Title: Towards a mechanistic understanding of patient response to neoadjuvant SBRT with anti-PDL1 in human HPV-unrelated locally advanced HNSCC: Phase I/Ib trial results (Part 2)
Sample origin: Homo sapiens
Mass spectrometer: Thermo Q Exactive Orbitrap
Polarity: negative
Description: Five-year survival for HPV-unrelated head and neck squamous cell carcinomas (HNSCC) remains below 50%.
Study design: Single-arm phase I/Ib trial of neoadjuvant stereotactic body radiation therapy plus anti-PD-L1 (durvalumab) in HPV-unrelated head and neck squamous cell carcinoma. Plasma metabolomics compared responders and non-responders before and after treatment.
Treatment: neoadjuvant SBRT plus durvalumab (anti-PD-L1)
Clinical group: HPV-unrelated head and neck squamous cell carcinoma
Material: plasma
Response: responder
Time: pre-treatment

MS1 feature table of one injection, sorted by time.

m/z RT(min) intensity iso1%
125.096 1.76 2.4e4 -
178.942 1.76 2.3e4 -
299.150 1.76 2.1e4 -
567.317 1.77 1.9e5 34
257.139 1.77 1.8e5 -
158.977 1.77 1.7e5 -
259.155 1.77 1.6e5 -
328.162 1.77 1.1e5 -
172.994 1.77 1.1e5 -
234.975 1.77 9.2e4 -
271.155 1.77 9.0e4 -
223.097 1.77 8.7e4 -
318.158 1.77 8.6e4 -
149.936 1.77 8.0e4 -
565.302 1.77 6.7e4 -
283.155 1.77 6.6e4 -
193.926 1.77 6.3e4 -
164.926 1.77 6.2e4 -
391.176 1.77 6.0e4 -
146.922 1.77 5.8e4 -
221.957 1.77 5.0e4 -
227.092 1.77 4.9e4 -
192.927 1.77 4.4e4 -
295.131 1.77 4.2e4 -
160.953 1.77 3.3e4 -
130.982 1.77 3.2e4 -
207.065 1.77 3.0e4 -
273.134 1.77 2.8e4 -
90.932 1.77 2.7e4 -
342.000 1.77 2.0e4 -
208.940 1.77 1.9e4 -
468.203 1.78 2.0e5 29
413.200 1.78 1.9e5 -
212.129 1.78 1.8e5 -
637.323 1.78 1.4e5 -
223.007 1.78 1.3e5 -
627.375 1.78 1.0e5 35
417.213 1.78 9.1e4 -
291.066 1.78 5.2e4 -
467.265 1.78 5.1e4 -
225.022 1.78 2.4e4 -
543.208 1.78 1.5e5 31
213.022 1.78 1.4e5 -
229.017 1.78 9.6e4 -
183.102 1.78 9.1e4 -
443.156 1.78 7.8e4 -
545.224 1.78 7.8e4 -
215.038 1.78 6.9e4 -
509.275 1.78 5.0e4 -
195.066 1.78 3.9e4 -
237.077 1.78 3.2e4 -
151.075 1.78 3.1e4 -
449.143 1.79 1.1e5 -
239.002 1.79 1.0e5 -
204.946 1.79 7.8e4 -
179.070 1.79 7.5e4 -
621.240 1.79 7.1e4 -
497.275 1.79 5.4e4 -
300.043 1.79 4.6e4 -
321.147 1.79 4.4e4 -
363.060 1.79 4.3e4 -
418.133 1.79 4.0e4 -
225.076 1.79 3.7e4 -
301.041 1.79 3.4e4 -
486.213 1.80 2.0e5 29
248.080 1.80 1.8e5 23
441.213 1.80 8.9e4 -
455.192 1.80 7.9e4 -
493.244 1.80 6.9e4 -
417.132 1.80 6.1e4 -
763.318 1.80 5.3e4 35
141.091 1.80 3.6e4 -
141.070 1.80 1.7e5 -
231.033 1.80 8.8e4 -
546.235 1.80 6.9e4 -
205.097 1.80 5.6e4 -
196.842 1.80 2.8e4 -
229.054 1.80 2.7e4 -
611.380 1.80 2.2e4 -
223.101 1.80 1.8e4 -
225.113 1.81 2.1e5 -
160.934 1.81 2.1e5 -
528.275 1.81 2.0e5 -
107.049 1.81 1.7e5 -
279.077 1.81 1.7e5 -
117.927 1.81 1.7e5 10
91.039 1.81 1.6e5 -
100.932 1.81 1.1e5 -
269.628 1.81 1.1e5 -
295.097 1.81 1.1e5 -
303.121 1.81 1.1e5 -
115.919 1.81 1.0e5 -
539.180 1.81 1.0e5 -
305.080 1.81 9.7e4 -
255.091 1.81 9.4e4 -
321.043 1.81 8.5e4 -
351.076 1.81 8.4e4 -
371.190 1.81 7.4e4 -
276.054 1.81 7.4e4 -
144.922 1.81 6.9e4 -
625.262 1.81 6.8e4 -
302.073 1.81 6.7e4 -
353.031 1.81 6.6e4 -
159.938 1.81 6.2e4 -
273.171 1.81 6.0e4 -
363.942 1.81 5.7e4 -
281.074 1.81 5.6e4 -
257.095 1.81 5.5e4 -
339.003 1.81 4.7e4 -
385.205 1.81 4.5e4 -
415.216 1.81 4.4e4 -
287.150 1.81 4.0e4 -
365.939 1.81 3.7e4 -
377.022 1.81 3.2e4 -
278.051 1.81 2.8e4 -
370.046 1.81 2.8e4 -
319.166 1.81 2.8e4 -
313.166 1.81 2.8e4 -
115.005 1.81 2.6e4 -
137.891 1.81 2.6e4 -
343.212 1.81 2.5e4 -
198.839 1.81 2.5e4 -
281.139 1.81 2.4e4 -
335.099 1.81 2.4e4 -
307.130 1.81 2.3e4 -
199.170 1.81 2.2e4 -
181.123 1.81 2.2e4 -
209.085 1.81 2.2e4 -
346.993 1.81 2.1e4 -
146.035 1.81 2.0e4 -
123.901 1.81 2.0e4 -
311.150 1.81 2.0e4 -
355.028 1.81 1.8e4 -
154.061 1.81 1.7e4 -
161.096 1.81 8.5e4 -
744.482 1.81 4.3e4 -
211.097 1.81 3.6e4 -
231.160 1.81 3.1e4 -
716.451 1.81 3.0e4 -
168.102 1.81 2.9e4 -
357.093 1.81 1.9e4 -
205.134 1.82 1.9e5 8
136.890 1.82 1.7e5 -
165.091 1.82 1.6e5 -
163.075 1.82 8.3e4 -
237.113 1.82 6.4e4 -
359.171 1.82 6.0e4 -
135.044 1.82 5.2e4 -
222.938 1.82 5.1e4 -
498.289 1.82 4.6e4 52
153.867 1.82 3.8e4 -
399.919 1.82 3.6e4 -
401.916 1.82 3.5e4 -
295.155 1.82 2.9e4 -
197.117 1.82 2.9e4 -
297.065 1.82 2.8e4 -
99.924 1.82 2.6e4 -
155.865 1.82 2.5e4 -
201.025 1.82 2.3e4 -
76.968 1.82 1.7e4 -
102.018 1.82 1.1e4 -
115.075 1.83 2.0e5 7
183.138 1.83 1.1e5 -
246.905 1.83 1.0e5 -
165.055 1.83 1.0e5 -
199.133 1.83 8.2e4 -
471.242 1.83 3.8e4 -
226.145 1.83 1.6e4 -
146.024 1.83 2.1e5 10
149.060 1.83 9.7e4 -
390.076 1.83 5.5e4 -
443.141 1.83 3.6e4 -
473.275 1.83 2.8e4 -
249.153 1.83 2.1e4 -
265.093 1.83 1.7e4 -
113.059 1.83 1.6e4 -
155.107 1.83 1.6e4 -
395.190 1.84 1.2e5 -
195.102 1.84 9.8e4 -
564.331 1.84 3.7e4 -
287.186 1.84 1.9e4 -
290.197 1.85 1.3e5 -
304.213 1.85 7.4e4 -
506.349 1.85 4.9e4 -
272.187 1.85 4.2e4 -
301.202 1.85 3.1e4 -
578.346 1.85 1.7e4 -
104.017 1.85 1.2e4 -
143.085 1.86 1.5e5 -
412.966 1.86 8.2e4 -
71.049 1.86 4.7e4 -
147.080 1.86 4.7e4 -
249.113 1.86 3.6e4 -
607.349 1.86 3.1e4 -
165.040 1.87 1.5e5 -
225.062 1.87 4.5e4 -
211.133 1.87 3.2e4 -
141.070 1.87 2.0e4 -
301.166 1.87 1.6e4 -
222.124 1.88 1.6e5 -
